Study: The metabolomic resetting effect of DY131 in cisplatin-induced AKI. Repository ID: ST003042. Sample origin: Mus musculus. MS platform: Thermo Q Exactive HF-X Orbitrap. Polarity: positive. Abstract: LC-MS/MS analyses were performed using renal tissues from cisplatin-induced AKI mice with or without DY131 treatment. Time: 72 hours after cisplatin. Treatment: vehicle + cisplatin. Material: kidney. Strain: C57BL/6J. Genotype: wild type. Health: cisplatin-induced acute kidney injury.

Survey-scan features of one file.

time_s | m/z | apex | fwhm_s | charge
324 | 244.1 | 7.3e5 | 5 | 1
326 | 141.1 | 7.0e6 | 4 | 1
326 | 95.1 | 9.2e5 | 4 | 1
326 | 182.1 | 4.0e6 | 6 | 1
327 | 204.1 | 1.1e8 | 5 | 1
327 | 85.0 | 1.9e6 | 4 | -
327 | 262.2 | 1.8e6 | 5 | -
327 | 241.2 | 1.0e6 | 6 | -
327 | 144.1 | 5.0e5 | 5 | -
329 | 277.1 | 3.9e5 | 3 | -
330 | 130.1 | 2.5e6 | 5 | -
330 | 188.1 | 1.3e6 | 12 | -
330 | 184.1 | 7.6e5 | 5 | -
331 | 116.1 | 3.5e7 | 4 | 1
333 | 192.0 | 2.6e6 | 5 | -
333 | 362.1 | 6.1e5 | 4 | -
334 | 84.9 | 3.2e6 | 5 | -
334 | 86.9 | 1.3e6 | 6 | -
334 | 156.0 | 5.0e5 | 4 | -
335 | 182.9 | 5.3e5 | 5 | -
336 | 332.9 | 2.8e7 | 3 | 1
337 | 136.9 | 9.8e7 | 5 | 1
337 | 234.9 | 5.0e7 | 5 | 1
337 | 334.9 | 1.0e7 | 5 | 1
337 | 430.9 | 8.1e6 | 5 | 1
337 | 528.8 | 7.2e6 | 5 | 1
337 | 626.8 | 6.7e6 | 5 | 1
337 | 628.8 | 3.4e6 | 4 | 1
337 | 530.8 | 3.2e6 | 5 | 1
337 | 432.9 | 2.6e6 | 5 | -
337 | 290.9 | 2.1e6 | 6 | -
337 | 724.8 | 1.7e6 | 5 | 1
337 | 372.8 | 1.5e6 | 6 | -
337 | 822.8 | 1.3e6 | 4 | 1
337 | 666.8 | 1.1e6 | 5 | 1
337 | 726.8 | 1.1e6 | 4 | -
337 | 764.7 | 9.3e5 | 5 | 1
337 | 238.9 | 8.2e5 | 5 | -
337 | 824.8 | 7.8e5 | 4 | -
337 | 920.8 | 7.3e5 | 4 | -
337 | 668.8 | 6.3e5 | 5 | -
337 | 922.8 | 5.5e5 | 4 | -
337 | 140.9 | 5.4e5 | 5 | -
337 | 80.0 | 4.4e5 | 6 | -
337 | 434.9 | 4.2e5 | 5 | -
337 | 1018.7 | 4.0e5 | 4 | -
337 | 962.7 | 3.9e5 | 5 | 1
337 | 176.9 | 1.9e7 | 8 | 1
337 | 96.9 | 9.0e5 | 9 | -
337 | 470.8 | 7.5e5 | 6 | -
337 | 862.7 | 7.4e5 | 5 | 1
337 | 766.7 | 6.1e5 | 5 | 1
337 | 568.8 | 5.9e5 | 5 | -
337 | 292.9 | 5.6e5 | 6 | -
337 | 864.7 | 5.2e5 | 5 | 1
337 | 374.8 | 4.9e5 | 6 | -
337 | 192.9 | 4.4e5 | 6 | -
337 | 472.8 | 4.1e5 | 5 | -
338 | 94.9 | 6.4e6 | 9 | -
340 | 156.0 | 4.3e5 | 5 | -
341 | 104.1 | 5.8e6 | 12 | -
341 | 102.1 | 2.8e6 | 11 | 1
341 | 286.1 | 6.1e5 | 5 | -
342 | 204.1 | 1.3e6 | 3 | -
343 | 120.1 | 1.4e7 | 11 | 1
343 | 248.1 | 1.3e7 | 4 | 1
345 | 218.1 | 5.5e6 | 4 | 1
345 | 181.0 | 1.2e6 | 8 | -
345 | 222.1 | 4.1e5 | 30 | -
346 | 204.1 | 4.9e6 | 7 | 1
347 | 165.1 | 4.2e5 | 30 | -
348 | 130.1 | 7.1e5 | 28 | -
348 | 131.1 | 6.4e5 | 5 | -
349 | 181.0 | 1.3e6 | 23 | -
350 | 76.1 | 2.7e6 | 3 | 1
350 | 230.1 | 1.1e6 | 4 | 1
351 | 160.2 | 6.0e5 | 4 | -
351 | 151.1 | 5.5e6 | 5 | 1
352 | 85.1 | 3.1e6 | 5 | -
353 | 245.1 | 5.3e6 | 5 | 1
353 | 184.1 | 1.6e6 | 5 | 1
353 | 201.1 | 7.5e5 | 5 | -
353 | 146.1 | 5.6e5 | 6 | -
354 | 283.1 | 1.7e6 | 4 | 1
355 | 187.1 | 4.3e5 | 5 | -
356 | 126.1 | 3.5e6 | 8 | -
356 | 109.1 | 9.1e5 | 8 | -
357 | 132.1 | 7.5e5 | 6 | 1
358 | 118.1 | 9.3e5 | 27 | -
359 | 160.1 | 4.8e5 | 13 | -
364 | 110.0 | 4.9e6 | 4 | 1
364 | 198.1 | 5.8e5 | 8 | -
364 | 103.1 | 4.0e5 | 6 | -
365 | 360.2 | 7.8e5 | 4 | 1
365 | 174.1 | 6.5e5 | 12 | -
366 | 260.1 | 7.0e5 | 4 | -
367 | 275.2 | 1.6e6 | 4 | 1
367 | 99.1 | 4.2e5 | 5 | -
368 | 247.1 | 1.5e6 | 3 | -
368 | 265.1 | 1.2e6 | 6 | -
368 | 122.1 | 8.0e5 | 5 | -
369 | 132.1 | 2.2e8 | 5 | 1
369 | 263.1 | 6.7e6 | 3 | -
369 | 114.1 | 1.3e6 | 6 | -
370 | 105.0 | 1.9e7 | 3 | -
370 | 285.1 | 5.0e6 | 4 | -
370 | 170.0 | 1.0e6 | 5 | -
370 | 154.1 | 6.5e7 | 4 | 1
370 | 176.0 | 4.3e7 | 4 | 1
370 | 136.0 | 2.6e7 | 4 | 1
370 | 258.0 | 6.1e6 | 5 | -
370 | 340.0 | 3.5e6 | 3 | -
370 | 307.1 | 2.7e6 | 3 | -
370 | 216.0 | 1.8e6 | 4 | -
370 | 217.1 | 1.5e6 | 4 | -
370 | 195.1 | 1.2e6 | 5 | -
370 | 364.0 | 1.2e6 | 4 | -
370 | 446.0 | 8.0e5 | 5 | -
370 | 282.0 | 7.2e5 | 4 | -
371 | 105.0 | 5.9e7 | 6 | 1
371 | 269.0 | 5.1e7 | 4 | 1
371 | 187.0 | 4.8e7 | 4 | 1
371 | 146.0 | 1.2e7 | 4 | 1
371 | 351.0 | 9.8e6 | 4 | 1
371 | 227.0 | 7.4e6 | 4 | 1
371 | 433.0 | 7.1e6 | 4 | 1
371 | 515.0 | 4.1e6 | 4 | -
371 | 539.0 | 2.2e6 | 4 | -
371 | 597.0 | 1.9e6 | 3 | -
371 | 298.0 | 1.1e6 | 4 | -
372 | 129.0 | 3.0e7 | 5 | -
372 | 293.0 | 7.3e6 | 4 | -
372 | 375.0 | 3.4e6 | 4 | -
372 | 266.1 | 2.3e6 | 3 | -
372 | 250.9 | 2.2e6 | 5 | -
372 | 457.0 | 1.9e6 | 4 | -
372 | 333.0 | 1.2e6 | 3 | -
372 | 316.9 | 1.1e6 | 5 | -
372 | 562.9 | 9.2e5 | 4 | -
372 | 480.9 | 8.8e5 | 4 | -
372 | 398.9 | 8.5e5 | 4 | -
372 | 415.0 | 6.6e5 | 4 | -
372 | 497.0 | 6.5e5 | 4 | -
372 | 211.0 | 5.0e5 | 4 | -
373 | 184.1 | 2.7e7 | 5 | -
373 | 234.9 | 9.3e5 | 4 | -
373 | 168.9 | 6.5e5 | 5 | -
373 | 125.0 | 4.1e5 | 4 | -
374 | 162.7 | 4.5e5 | 5 | -
375 | 162.1 | 1.5e8 | 6 | 1
375 | 102.1 | 7.3e5 | 6 | -
375 | 103.0 | 4.5e5 | 6 | -
376 | 118.1 | 2.0e6 | 5 | -
376 | 203.1 | 7.2e5 | 4 | -
376 | 261.1 | 7.1e5 | 4 | -
377 | 120.1 | 2.4e6 | 16 | -
377 | 204.1 | 4.4e5 | 3 | -
378 | 132.1 | 1.7e7 | 7 | 1
378 | 230.1 | 5.4e5 | 5 | -
379 | 125.1 | 5.1e5 | 7 | -
380 | 146.1 | 5.0e6 | 4 | -
380 | 144.1 | 8.1e5 | 5 | -
380 | 407.2 | 5.3e5 | 4 | 1
381 | 362.2 | 1.2e6 | 4 | 1
382 | 129.1 | 3.4e6 | 4 | -
384 | 117.1 | 1.8e7 | 4 | -
384 | 99.1 | 2.3e6 | 4 | -
384 | 176.1 | 1.3e6 | 6 | 1
385 | 256.1 | 5.2e5 | 6 | 1
386 | 123.1 | 1.3e6 | 16 | -
386 | 255.1 | 4.9e5 | 13 | -
386 | 91.1 | 4.5e5 | 17 | -
388 | 263.1 | 9.9e5 | 5 | 1
389 | 229.2 | 3.7e6 | 4 | 1
389 | 241.1 | 1.9e6 | 5 | 1
389 | 148.0 | 1.3e6 | 8 | -
390 | 136.1 | 3.6e6 | 26 | 1
390 | 393.2 | 7.2e5 | 4 | 1
390 | 406.1 | 7.0e5 | 4 | 1
390 | 111.1 | 5.8e5 | 18 | -
391 | 217.1 | 1.3e6 | 4 | 1
391 | 174.1 | 5.9e5 | 20 | -
393 | 104.1 | 1.0e7 | 4 | 1
393 | 86.1 | 2.4e6 | 4 | -
393 | 87.0 | 2.0e6 | 4 | -
393 | 302.2 | 8.2e5 | 4 | 1
394 | 110.1 | 5.2e5 | 4 | -
394 | 258.1 | 4.9e5 | 7 | -
395 | 316.2 | 1.0e6 | 4 | 1
395 | 231.2 | 6.5e5 | 5 | 1
395 | 318.2 | 4.7e5 | 5 | 1
396 | 147.1 | 4.3e7 | 6 | 1
396 | 130.0 | 2.5e7 | 6 | 1
396 | 84.0 | 4.9e6 | 6 | 1
396 | 169.1 | 3.8e6 | 6 | -
396 | 171.1 | 2.6e6 | 6 | 1
396 | 261.1 | 1.6e6 | 5 | -
396 | 244.1 | 1.5e6 | 5 | 1
396 | 185.0 | 1.1e6 | 6 | -
396 | 101.1 | 8.4e5 | 7 | -
396 | 191.0 | 6.2e5 | 6 | -
397 | 283.1 | 1.5e6 | 5 | 1
397 | 299.1 | 8.8e5 | 5 | -
397 | 220.1 | 4.1e5 | 5 | -
397 | 146.1 | 2.3e7 | 5 | -
397 | 199.0 | 5.0e5 | 4 | -
398 | 106.0 | 8.5e5 | 6 | -
398 | 228.1 | 6.1e5 | 13 | -
399 | 360.2 | 4.6e5 | 4 | 1
400 | 176.1 | 6.0e6 | 4 | -
401 | 304.2 | 3.0e7 | 3 | 1
401 | 175.1 | 1.5e6 | 4 | -
401 | 133.1 | 1.3e6 | 6 | -
402 | 170.1 | 1.9e6 | 5 | -
404 | 181.0 | 7.7e5 | 81 | -
404 | 159.6 | 4.5e5 | 4 | -
405 | 160.1 | 1.5e8 | 5 | 1
406 | 86.1 | 4.2e5 | 6 | -
407 | 258.1 | 3.4e8 | 5 | 1
407 | 515.2 | 2.9e7 | 4 | 1
407 | 104.1 | 1.1e7 | 5 | 1
407 | 184.1 | 4.2e6 | 5 | -
407 | 772.3 | 1.7e6 | 4 | -
407 | 125.0 | 1.1e6 | 5 | -
407 | 794.3 | 9.9e5 | 5 | -
407 | 257.0 | 8.2e5 | 5 | -
407 | 483.2 | 6.9e5 | 5 | -
407 | 166.0 | 4.3e5 | 5 | -
407 | 99.0 | 3.9e5 | 5 | -
408 | 226.1 | 5.9e6 | 6 | 1
408 | 537.2 | 2.7e6 | 6 | 1
408 | 283.0 | 6.4e5 | 7 | -
408 | 553.2 | 4.9e5 | 4 | -
408 | 276.1 | 7.7e5 | 3 | -
408 | 336.1 | 6.4e5 | 7 | -
408 | 221.0 | 5.5e5 | 7 | -
409 | 280.1 | 9.0e6 | 6 | 1
409 | 296.1 | 2.5e6 | 7 | -
409 | 189.1 | 1.5e6 | 4 | -
409 | 195.1 | 7.0e5 | 4 | -
409 | 290.2 | 4.5e5 | 5 | -
410 | 302.2 | 1.6e6 | 3 | 1
410 | 288.1 | 5.1e5 | 5 | -
411 | 147.1 | 2.7e6 | 8 | -
411 | 334.2 | 1.6e6 | 4 | -
411 | 244.1 | 1.5e6 | 4 | 1
411 | 132.1 | 1.1e6 | 23 | -
411 | 365.1 | 5.4e5 | 4 | -
411 | 307.0 | 5.2e5 | 5 | -
411 | 254.0 | 4.6e5 | 5 | -
412 | 248.1 | 3.5e6 | 4 | 1
413 | 176.1 | 1.6e6 | 6 | -
414 | 216.1 | 1.9e7 | 4 | 1
414 | 332.2 | 1.8e6 | 4 | 1
414 | 238.0 | 1.2e6 | 5 | -
414 | 255.1 | 1.0e6 | 6 | -
414 | 159.1 | 9.7e5 | 6 | -
414 | 198.1 | 7.8e5 | 4 | 1
414 | 431.1 | 7.0e5 | 4 | -
415 | 574.1 | 9.8e5 | 4 | -
416 | 326.1 | 5.9e5 | 5 | -
416 | 186.1 | 4.1e5 | 5 | -
417 | 290.2 | 3.5e7 | 4 | 1
417 | 348.1 | 4.1e5 | 5 | -
419 | 148.1 | 1.2e8 | 5 | 1
419 | 130.0 | 2.4e7 | 5 | 1
419 | 84.0 | 1.4e7 | 5 | 1
419 | 102.1 | 6.4e6 | 5 | 1
419 | 171.1 | 2.7e6 | 5 | -
419 | 154.1 | 1.0e6 | 5 | -
419 | 786.2 | 9.2e5 | 4 | 1
421 | 276.1 | 2.2e7 | 5 | 1
421 | 170.1 | 6.8e6 | 41 | -
421 | 175.1 | 2.4e6 | 5 | -
421 | 262.1 | 1.9e6 | 4 | -
421 | 124.1 | 1.0e6 | 39 | -
423 | 174.1 | 1.7e6 | 5 | -
423 | 304.2 | 1.2e6 | 5 | 1
424 | 334.2 | 1.4e7 | 3 | 1
424 | 252.1 | 7.6e5 | 11 | 1
426 | 176.1 | 2.8e6 | 5 | 1
427 | 134.0 | 2.7e6 | 6 | 1
429 | 242.1 | 1.1e7 | 5 | 1
429 | 219.1 | 2.6e6 | 5 | 1
429 | 384.1 | 9.5e5 | 4 | 1
429 | 184.1 | 4.0e5 | 4 | -
430 | 256.1 | 4.7e5 | 6 | -
431 | 162.1 | 1.0e7 | 5 | 1
431 | 144.1 | 2.5e6 | 4 | -
431 | 222.1 | 2.0e6 | 4 | 1
431 | 116.1 | 6.3e5 | 5 | -
431 | 320.2 | 6.3e5 | 4 | 1
431 | 98.1 | 5.8e5 | 5 | -
432 | 306.2 | 1.5e7 | 4 | 1
432 | 470.0 | 8.4e5 | 5 | 1
433 | 241.1 | 1.7e6 | 5 | -
434 | 156.1 | 6.7e6 | 31 | 1
434 | 110.1 | 1.6e6 | 30 | -
434 | 111.1 | 6.1e5 | 44 | -
435 | 200.0 | 4.8e5 | 4 | -
436 | 261.1 | 3.1e6 | 5 | 1
436 | 245.1 | 7.4e5 | 4 | 1
437 | 350.2 | 2.9e6 | 4 | 1
439 | 249.1 | 4.3e5 | 5 | 1
440 | 227.1 | 5.2e5 | 5 | -
440 | 128.1 | 4.9e5 | 84 | -
443 | 205.1 | 1.4e7 | 5 | 1
443 | 188.1 | 7.7e5 | 5 | 1
443 | 142.0 | 4.4e5 | 5 | -
444 | 229.1 | 5.2e6 | 5 | 1
444 | 130.0 | 1.2e6 | 6 | 1
445 | 560.1 | 1.9e6 | 4 | 1
446 | 182.1 | 5.6e5 | 9 | 1
446 | 275.1 | 5.4e5 | 4 | -
447 | 348.1 | 1.0e6 | 3 | -
450 | 348.1 | 1.0e7 | 5 | 1
450 | 136.1 | 3.6e6 | 76 | -
451 | 276.1 | 8.6e6 | 5 | 1
451 | 258.1 | 1.4e6 | 27 | -
451 | 347.2 | 3.9e5 | 4 | -
452 | 235.1 | 7.2e5 | 4 | 1
453 | 241.0 | 3.1e6 | 9 | 1
453 | 333.1 | 6.1e5 | 6 | 1
454 | 204.1 | 3.4e6 | 4 | -
454 | 138.1 | 2.2e6 | 4 | 1
454 | 186.1 | 1.7e6 | 5 | 1
454 | 173.0 | 1.6e6 | 5 | -
454 | 608.1 | 1.0e6 | 4 | 1
454 | 99.0 | 9.3e5 | 5 | -
454 | 144.1 | 7.5e5 | 5 | -
454 | 96.0 | 4.5e5 | 6 | -
457 | 664.1 | 8.9e5 | 4 | 1
459 | 182.1 | 3.9e5 | 5 | -
460 | 262.1 | 5.2e5 | 5 | -
462 | 246.1 | 1.1e6 | 5 | -
463 | 247.1 | 1.0e7 | 7 | 1
463 | 170.1 | 3.2e6 | 18 | -
463 | 345.1 | 2.6e6 | 5 | 1
463 | 180.1 | 9.2e5 | 4 | -
463 | 363.1 | 5.2e5 | 6 | -
464 | 489.1 | 3.2e6 | 4 | 1
464 | 156.1 | 2.0e6 | 17 | -
464 | 212.0 | 1.4e6 | 4 | 1
467 | 137.0 | 2.6e6 | 6 | -
467 | 349.1 | 1.6e6 | 6 | 1
467 | 405.0 | 5.0e5 | 7 | 1
467 | 358.1 | 4.3e5 | 5 | 1
467 | 184.1 | 4.1e5 | 10 | -
471 | 237.1 | 5.2e5 | 13 | 1
471 | 122.1 | 4.8e5 | 40 | -
472 | 284.1 | 4.2e5 | 5 | 1
474 | 223.1 | 5.4e5 | 9 | -
477 | 234.1 | 5.0e5 | 5 | -
478 | 112.1 | 1.1e6 | 6 | -
478 | 192.0 | 9.4e5 | 4 | 1
478 | 324.1 | 8.6e5 | 5 | 1
479 | 428.0 | 1.1e6 | 6 | 1
480 | 234.1 | 3.1e6 | 5 | 1
480 | 123.1 | 1.8e6 | 7 | -
483 | 277.1 | 1.1e7 | 4 | 1
483 | 248.1 | 6.1e5 | 6 | 1
484 | 142.0 | 1.3e7 | 7 | 1
484 | 283.0 | 8.2e5 | 6 | -
487 | 223.1 | 1.1e6 | 6 | 1
490 | 184.1 | 9.9e5 | 5 | -
493 | 247.1 | 8.2e6 | 6 | 1
494 | 370.1 | 4.6e5 | 6 | 1
496 | 86.1 | 7.1e5 | 5 | -
497 | 184.1 | 1.7e8 | 9 | 1
497 | 367.1 | 6.9e6 | 6 | 1
497 | 125.0 | 1.1e6 | 9 | 1
497 | 104.1 | 6.6e5 | 32 | -
498 | 262.0 | 4.7e6 | 13 | 1
498 | 206.1 | 8.9e5 | 9 | -
498 | 286.1 | 5.5e5 | 13 | -
498 | 258.1 | 5.0e5 | 39 | -
499 | 183.4 | 4.3e5 | 7 | -
499 | 184.8 | 4.1e5 | 7 | -
506 | 304.1 | 5.1e5 | 6 | 1
511 | 203.1 | 8.9e5 | 8 | 1
517 | 234.1 | 1.2e6 | 5 | 1
525 | 242.6 | 2.7e6 | 5 | 1
525 | 243.1 | 5.8e5 | 5 | -
529 | 175.1 | 8.2e6 | 12 | 1
537 | 156.1 | 1.0e6 | 68 | 1
538 | 147.1 | 2.4e6 | 7 | -
538 | 130.1 | 1.1e6 | 9 | 1
539 | 84.1 | 4.1e5 | 9 | -
541 | 189.2 | 7.4e6 | 8 | 1
542 | 260.2 | 5.6e5 | 5 | 1
546 | 161.1 | 8.0e5 | 6 | -
548 | 246.2 | 8.2e6 | 4 | 1
552 | 357.2 | 4.6e5 | 6 | 1
568 | 184.1 | 1.3e6 | 16 | -
587 | 184.1 | 9.4e5 | 5 | -
590 | 181.0 | 4.9e5 | 11 | -
596 | 226.2 | 7.6e5 | 63 | 1
597 | 208.2 | 4.9e5 | 129 | 1
598 | 169.1 | 6.0e5 | 94 | -
665 | 87.1 | 5.1e5 | 26 | -
